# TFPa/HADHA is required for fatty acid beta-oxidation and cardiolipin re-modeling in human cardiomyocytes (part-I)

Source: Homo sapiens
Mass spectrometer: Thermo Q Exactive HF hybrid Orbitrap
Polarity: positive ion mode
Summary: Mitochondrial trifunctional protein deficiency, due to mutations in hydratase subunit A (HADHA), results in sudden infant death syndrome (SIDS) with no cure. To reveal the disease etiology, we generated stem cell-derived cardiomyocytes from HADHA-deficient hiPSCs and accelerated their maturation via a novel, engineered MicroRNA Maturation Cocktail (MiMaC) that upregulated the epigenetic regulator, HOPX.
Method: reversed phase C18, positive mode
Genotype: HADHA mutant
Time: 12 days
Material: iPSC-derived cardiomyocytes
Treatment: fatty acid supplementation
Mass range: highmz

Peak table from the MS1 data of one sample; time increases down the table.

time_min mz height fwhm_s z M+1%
4.92 1932.416 5.3e5 3 1 40
4.92 1628.093 5.2e5 8 - -
4.92 1956.915 4.7e5 3 - -
4.92 1947.916 4.5e5 3 - -
4.92 1585.127 2.3e5 7 - -
4.92 1937.893 6.3e5 3 - -
4.92 1525.168 5.5e5 3 1 82
4.92 1962.400 5.4e5 4 2 123
4.92 1943.893 3.9e5 5 1 89
4.92 1932.904 2.7e5 6 - -
4.93 1948.395 4.4e5 7 1 157
4.94 1552.128 6.6e5 4 2 107
4.94 1944.411 3.9e5 4 - -
4.94 1935.899 3.7e5 4 - -
4.94 1488.106 3.5e5 4 - -
4.95 1527.613 6.5e5 3 1 91
4.95 1529.135 5.7e5 5 - -
4.95 1931.408 5.6e5 3 2 120
4.95 1907.403 4.9e5 4 - -
4.95 1938.885 4.2e5 5 - -
4.95 1539.616 4.0e5 4 - -
4.95 1937.380 3.7e5 4 - -
4.95 1914.386 3.2e5 4 - -
4.95 1948.893 3.0e5 5 - -
4.96 1601.074 5.9e5 4 - -
4.96 1237.775 3.9e5 4 - -
4.96 1543.599 3.2e5 3 - -
4.96 1942.391 3.2e5 5 - -
4.96 1917.379 3.2e5 5 1 121
4.96 1961.897 3.1e5 5 - -
4.97 1469.076 2.3e5 3 - -
4.97 1551.615 2.3e5 3 - -
4.97 1542.376 6.4e5 4 1 109
4.97 1577.074 4.9e5 3 - -
4.97 1603.085 2.8e5 2 - -
4.97 1915.387 1.8e5 6 1 118
4.97 1924.888 1.8e5 3 - -
4.97 1979.382 1.4e5 4 - -
4.98 1947.881 1.2e5 3 - -
4.99 1489.046 3.8e5 3 - -
4.99 1614.149 3.4e5 5 - -
4.99 1938.386 3.1e5 3 - -
4.99 1957.404 3.1e5 3 - -
4.99 1582.608 3.1e5 3 - -
4.99 1578.624 2.6e5 2 - -
4.99 1923.392 2.6e5 4 - -
4.99 1967.381 2.3e5 4 - -
4.99 1952.899 2.0e5 5 2 138
4.99 1973.398 1.7e5 3 - -
4.99 1977.390 1.7e5 4 - -
4.99 1915.868 1.6e5 3 2 131
5.00 1502.020 6.6e5 3 1 105
5.00 1465.103 6.2e5 5 - -
5.00 1581.158 5.5e5 5 - -
5.00 1430.024 4.2e5 4 1 98
5.00 1543.261 4.2e5 5 - -
5.00 1927.884 3.7e5 4 1 116
5.00 1927.372 3.5e5 4 1 80
5.00 1602.169 3.3e5 3 - -
5.00 1495.075 3.2e5 4 - -
5.00 1566.632 3.1e5 4 - -
5.00 1569.612 2.9e5 4 - -
5.00 1952.873 2.8e5 5 1 87
5.00 1964.895 2.5e5 4 1 100
5.00 1919.360 2.4e5 3 - -
5.00 1917.861 2.1e5 4 - -
5.01 1579.639 4.2e5 3 2 228
5.01 1940.386 2.9e5 5 1 118
5.01 1557.614 2.8e5 4 1 70
5.01 1939.877 2.7e5 8 1 121
5.01 1906.350 2.4e5 3 - -
5.01 1511.082 2.4e5 3 - -
5.01 1965.408 2.1e5 4 2 122
5.01 1555.605 2.0e5 5 - -
5.01 1955.368 1.9e5 5 - -
5.01 1590.626 1.1e5 4 - -
5.01 1595.604 1.1e5 3 - -
5.01 1640.151 8.5e4 3 - -
5.02 1452.106 6.3e5 4 1 77
5.02 1559.592 1.8e5 5 - -
5.02 1581.623 8.5e4 5 - -
5.03 1645.196 4.9e5 4 1 54
5.03 1458.038 3.4e5 5 - -
5.03 1696.142 3.1e5 2 - -
5.03 1432.026 2.5e5 4 - -
5.03 1668.190 1.9e5 4 - -
5.03 1966.378 1.8e5 3 - -
5.03 1573.585 1.6e5 3 - -
5.03 1440.094 1.5e5 3 - -
5.03 1476.113 5.5e5 8 - -
5.03 1698.157 3.1e5 3 - -
5.03 1653.093 2.6e5 4 1 91
5.03 1943.359 2.2e5 7 - -
5.03 1931.360 2.1e5 5 - -
5.03 1946.867 2.0e5 4 - -
5.03 1650.143 1.8e5 3 - -
5.05 1677.096 5.2e5 4 1 100
5.05 1448.064 2.2e5 4 - -
5.05 1779.155 2.0e5 3 1 46
5.05 1701.104 1.5e5 3 1 112
5.05 1962.840 8.6e4 3 - -
5.05 1986.853 8.4e4 5 - -
5.06 1947.358 2.7e5 3 - -
5.06 1281.800 2.2e5 4 1 86
5.06 1921.854 2.1e5 4 - -
5.06 1564.584 2.0e5 3 2 147
5.06 1933.852 1.9e5 3 1 130
5.06 1958.362 1.8e5 4 - -
5.06 1297.833 1.7e5 3 - -
5.06 1922.350 1.6e5 4 1 119
5.06 1438.024 1.5e5 3 - -
5.06 1911.853 1.5e5 3 2 150
5.06 1916.841 1.4e5 2 - -
5.07 1935.367 4.4e5 5 1 95
5.07 1477.141 4.1e5 7 - -
5.07 1947.861 2.8e5 6 - -
5.07 1458.118 2.7e5 2 1 135
5.07 1439.022 2.5e5 4 - -
5.07 1936.861 2.2e5 6 1 121
5.07 1560.594 1.8e5 5 - -
5.07 1951.847 1.6e5 2 - -
5.07 1914.334 1.5e5 4 - -
5.07 1914.847 1.4e5 4 - -
5.08 1532.313 5.5e5 4 1 91
5.08 1562.127 4.3e5 6 - -
5.08 1532.361 3.2e5 4 1 103
5.08 1933.364 2.4e5 3 1 91
5.08 1932.873 2.1e5 4 - -
5.08 1923.877 1.5e5 2 1 146
5.08 1532.427 1.4e5 3 - -
5.08 1578.607 5.1e4 3 - -
5.08 1271.818 5.1e4 4 - -
5.08 1925.369 2.7e5 4 1 106
5.08 1563.585 2.7e5 4 - -
5.08 1944.366 2.5e5 7 - -
5.08 1929.353 2.2e5 3 - -
5.08 1572.592 2.2e5 5 - -
5.08 1953.370 2.1e5 2 - -
5.08 1948.358 2.0e5 5 2 131
5.08 1911.352 1.8e5 3 1 126
5.08 1552.594 1.8e5 4 - -
5.08 1929.853 6.4e4 4 - -
5.09 1462.083 3.4e5 4 1 73
5.09 1307.817 2.0e5 4 - -
5.10 1550.371 4.9e5 4 - -
5.10 1569.396 3.1e5 3 - -
5.10 1569.270 2.9e5 4 - -
5.10 1933.883 2.5e5 3 - -
5.10 1552.383 2.4e5 5 - -
5.10 1682.129 2.2e5 6 1 59
5.10 1956.371 2.2e5 3 - -
5.10 1955.875 2.0e5 4 1 95
5.10 1942.366 1.9e5 3 - -
5.10 1910.855 1.7e5 2 - -
5.10 1950.350 1.6e5 5 - -
5.10 1920.867 1.4e5 7 - -
5.10 1921.363 1.3e5 5 - -
5.11 1494.083 6.3e5 3 1 81
5.11 1522.079 4.9e5 5 1 79
5.11 1432.036 4.7e5 3 1 99
5.11 1637.099 4.5e5 4 1 71
5.11 1537.049 4.4e5 2 1 59
5.11 1510.112 4.4e5 2 - -
5.11 1505.050 3.5e5 4 - -
5.11 1818.241 2.7e5 2 1 98
5.11 1975.311 2.6e5 2 1 90
5.11 1939.374 2.6e5 3 - -
5.11 1946.381 2.5e5 3 - -
5.11 1943.871 2.4e5 5 - -
5.11 1959.363 2.3e5 3 1 79
5.11 1970.880 2.3e5 3 1 32
5.11 1521.099 2.1e5 6 - -
5.11 1968.878 1.7e5 4 - -
5.11 1967.370 1.7e5 5 - -
5.11 1960.870 1.6e5 7 2 131
5.11 1965.876 1.6e5 4 1 140
5.11 1950.874 1.5e5 2 - -
5.11 1994.377 1.4e5 5 - -
5.11 1980.879 7.4e4 6 - -
5.12 1586.069 5.7e5 2 1 108
5.12 1635.105 1.7e5 4 - -
5.13 1703.131 4.3e5 4 1 90
5.13 1610.108 2.4e5 2 1 131
5.13 1664.115 1.3e5 3 1 61
5.13 1801.234 1.3e5 2 - -
5.13 1727.124 1.2e5 3 1 118
5.13 1978.873 1.1e5 6 - -
5.13 1577.408 9.9e4 4 - -
5.13 1962.377 9.8e4 4 - -
5.13 1991.379 7.6e4 5 - -
5.13 1702.122 6.8e4 3 - -
5.14 1589.179 4.5e5 3 - -
5.14 1458.052 4.3e5 4 1 80
5.14 1676.105 3.5e5 3 - -
5.14 1866.261 2.8e5 4 1 108
5.14 1231.764 2.4e5 3 1 95
5.14 1646.112 1.8e5 4 - -
5.14 1650.079 1.8e5 3 1 136
5.14 1636.106 1.5e5 5 - -
5.14 1977.348 1.5e5 2 1 71
5.14 1951.306 1.4e5 3 1 126
5.14 1217.785 1.3e5 4 1 74
5.14 1641.125 1.2e5 4 - -
5.14 1989.382 1.1e5 3 - -
5.14 1961.872 1.1e5 8 - -
5.14 1674.079 1.0e5 3 1 113
5.14 1949.886 8.1e4 3 - -
5.14 1687.139 7.9e4 2 1 114
5.14 1588.588 5.4e4 3 - -
5.14 1633.610 5.1e4 3 - -
5.15 1648.152 6.2e5 4 1 106
5.15 1518.077 5.5e5 2 1 54
5.15 1612.091 5.5e5 4 1 96
5.15 1548.093 4.7e5 4 1 95
5.15 1965.384 1.4e5 5 - -
5.15 1795.239 1.4e5 3 1 83
5.15 1890.254 1.2e5 3 - -
5.15 1986.399 1.2e5 3 - -
5.15 1988.887 1.1e5 5 1 114
5.15 1976.884 1.1e5 4 - -
5.15 1982.887 1.1e5 4 1 96
5.15 1617.154 1.0e5 3 - -
5.15 1659.126 1.0e5 3 - -
5.15 1985.357 1.0e5 3 - -
5.15 1994.885 9.9e4 3 - -
5.15 1997.381 9.7e4 4 - -
5.15 1981.378 9.5e4 6 1 120
5.15 1979.879 9.4e4 5 - -
5.15 1670.118 9.4e4 3 - -
5.15 1987.369 9.1e4 4 2 140
5.15 1999.377 8.1e4 4 - -
5.15 1441.041 7.5e4 3 - -
5.15 1567.600 7.4e4 4 - -
5.15 1581.593 7.1e4 3 - -
5.15 1570.619 4.6e4 3 - -
5.16 1565.176 6.6e5 4 - -
5.16 1257.796 2.0e5 5 1 73
5.16 1963.877 1.0e5 7 2 130
5.17 1603.585 8.9e4 3 - -
5.17 1998.885 8.4e4 6 - -
5.17 1992.878 7.7e4 3 2 138
5.17 1938.872 7.5e4 5 - -
5.17 1974.383 7.3e4 4 2 143
5.17 1957.369 6.2e4 3 - -
5.17 1578.575 6.0e4 4 - -
5.18 1609.148 2.3e5 3 - -
5.18 1611.185 1.3e5 3 - -
5.18 1642.177 9.8e4 2 - -
5.18 1972.899 8.6e4 5 - -
5.18 1578.415 8.4e4 3 1 110
5.18 1590.622 7.1e4 4 - -
5.18 1669.113 6.9e4 5 - -
5.18 1332.779 5.9e4 3 2 119
5.18 1946.875 5.8e4 3 2 191
5.19 1583.155 6.5e5 3 - -
5.19 1582.175 6.4e5 3 - -
5.19 1460.143 3.2e5 5 1 128
5.19 1541.075 2.5e5 2 - -
5.19 1490.143 1.8e5 2 - -
5.19 1653.203 1.6e5 3 - -
5.19 1616.161 1.5e5 2 - -
5.19 1591.189 1.3e5 2 - -
5.19 1553.609 1.2e5 2 1 30
5.19 1577.591 1.2e5 2 - -
5.19 1279.783 1.1e5 3 1 73
5.19 1459.106 1.1e5 2 - -
5.19 1476.130 8.9e4 2 - -
5.19 1536.394 8.8e4 2 - -
5.19 1624.602 8.3e4 5 - -
5.19 1592.607 7.9e4 2 - -
5.19 1928.372 7.8e4 2 - -
5.19 1576.614 7.5e4 3 - -
5.19 1565.607 7.3e4 2 1 100
5.19 1629.600 7.0e4 4 - -
5.19 1600.619 6.6e4 2 - -
5.19 1616.604 6.4e4 4 - -
5.19 1940.378 6.4e4 3 - -
5.19 1596.585 4.6e4 3 - -
5.20 1966.901 5.9e4 2 - -
5.21 1633.115 2.6e5 3 - -
5.21 1283.794 2.2e5 3 1 68
5.21 1689.133 1.1e5 6 1 107
5.21 1752.128 7.3e4 3 - -
5.22 1727.117 3.0e5 2 1 123
5.22 1800.128 2.8e5 3 1 115
5.22 1663.114 2.6e5 3 1 88
5.22 1678.107 2.5e5 3 1 81
5.22 1634.153 2.1e5 3 - -
5.22 1826.150 1.8e5 2 1 140
5.22 1753.145 1.6e5 3 1 107
5.22 1722.151 1.2e5 3 1 46
5.22 1695.136 1.0e5 3 - -
5.23 1681.126 6.0e5 3 1 94
5.23 1557.174 5.5e5 3 - -
5.23 1709.192 2.9e5 2 1 102
5.23 1795.179 2.8e5 3 1 98
5.23 1243.802 2.3e5 3 1 101
5.23 1821.194 2.2e5 2 1 65
5.23 1830.179 2.1e5 3 1 95
5.24 1673.144 5.2e5 4 1 122
5.24 1615.212 2.4e5 3 - -
5.25 1585.136 6.7e5 2 - -
5.25 1516.096 5.9e5 2 - -
5.25 1442.097 5.7e5 3 1 104
5.25 1635.075 3.8e5 2 1 95
5.25 1440.043 3.0e5 2 1 125
5.25 1985.332 3.0e5 2 1 110
5.26 1398.030 4.4e5 3 1 90
5.26 1531.086 2.7e5 2 - -
5.26 1499.064 2.4e5 4 - -
5.30 1650.165 5.0e5 2 1 115
5.30 1624.144 3.6e5 4 - -
5.30 1654.124 1.9e5 3 1 95
5.32 1408.069 1.7e5 4 - -
5.34 1705.143 4.1e5 2 - -
5.34 1633.118 3.6e5 2 - -
5.35 1493.199 3.1e5 3 - -
5.36 1510.347 6.5e5 2 - -
5.37 1922.926 6.2e5 4 - -
5.38 1507.143 4.9e5 3 - -
5.42 1490.073 4.3e5 3 - -
5.43 1945.930 6.0e5 6 - -
5.44 1943.928 6.4e5 2 - -
5.44 1631.127 5.7e5 8 - -
5.45 1957.937 5.8e5 5 2 120
5.45 1547.477 5.0e5 4 - -
5.45 1965.935 4.2e5 4 1 48
5.45 1593.155 3.9e5 4 - -
5.45 1936.935 3.2e5 3 - -
5.45 1948.430 2.9e5 8 - -
5.46 1994.955 4.6e5 2 - -
5.46 1543.208 4.1e5 4 - -
5.46 1979.459 1.9e5 3 1 105
5.46 1985.433 1.8e5 6 - -
5.46 1936.406 1.7e5 7 - -
5.47 1980.947 5.6e5 3 2 146
5.47 1959.933 5.3e5 4 - -
5.47 1984.938 4.9e5 2 1 42
5.47 1954.443 2.2e5 6 - -
5.48 1281.841 6.6e5 4 1 77
5.48 1961.925 5.5e5 4 1 102
5.48 1652.171 4.7e5 3 - -
5.48 1615.160 4.4e5 3 - -
5.48 1949.435 4.0e5 4 2 142
5.48 1592.130 4.0e5 8 - -
5.48 1938.424 2.9e5 2 1 105
5.48 1613.149 2.3e5 6 - -
5.49 1973.431 6.7e5 4 1 60
5.49 1672.227 6.1e5 4 1 89
5.49 1482.067 5.6e5 4 1 99
5.49 1960.416 4.9e5 6 1 141
5.49 1967.439 3.8e5 4 - -
5.49 1973.929 3.6e5 3 1 97
5.49 1954.934 1.9e5 3 - -
5.51 1493.199 5.1e5 4 - -
5.51 1634.135 3.0e5 4 1 95
5.51 1591.144 2.8e5 4 - -
5.51 1947.424 2.0e5 5 - -
5.51 1346.089 1.9e5 3 1 105
5.52 1501.083 5.4e5 5 - -
5.52 1610.125 5.2e5 4 - -
5.52 1612.147 2.7e5 3 - -
5.52 1442.054 2.1e5 6 - -
5.52 1987.925 2.0e5 3 - -
5.52 1941.912 1.7e5 3 - -
5.53 1962.437 4.8e5 3 - -
5.53 1653.182 2.7e5 5 - -
5.53 1964.417 2.3e5 3 1 115
5.54 1566.104 6.2e5 6 - -
5.54 1489.118 5.6e5 2 - -
5.54 1933.408 3.2e5 2 - -
5.54 1651.233 2.4e5 4 - -
5.54 1938.905 2.3e5 3 - -
5.54 1924.912 2.1e5 3 - -
5.54 1935.403 2.1e5 4 - -
5.54 1435.066 2.1e5 2 - -
5.54 1927.382 1.8e5 6 - -
5.54 1583.679 1.8e5 3 - -
5.54 1922.402 1.6e5 4 2 119
5.54 1928.908 1.6e5 4 1 113
5.54 1565.645 8.9e4 4 - -
5.54 1921.409 7.7e4 4 - -
5.54 1557.642 6.8e4 4 - -
5.55 1452.089 5.1e5 6 1 96
5.55 1593.135 2.8e5 5 - -
5.55 1937.411 2.5e5 4 - -
5.55 1915.402 1.8e5 3 - -
5.55 1955.931 1.8e5 5 - -
5.55 1616.136 1.1e5 4 - -
5.55 1201.875 1.1e5 4 2 162
5.56 1946.909 1.8e5 4 - -
5.56 1675.240 1.6e5 5 - -
5.56 1919.398 8.1e4 4 - -
5.56 1279.826 6.7e5 4 1 83
5.56 1924.402 2.1e5 5 1 80
5.57 1586.209 5.6e5 2 1 75
5.57 1501.107 5.2e5 3 - -
5.57 1393.031 2.7e5 3 1 79
5.57 1466.057 2.6e5 3 - -
5.57 1950.403 1.5e5 3 1 136
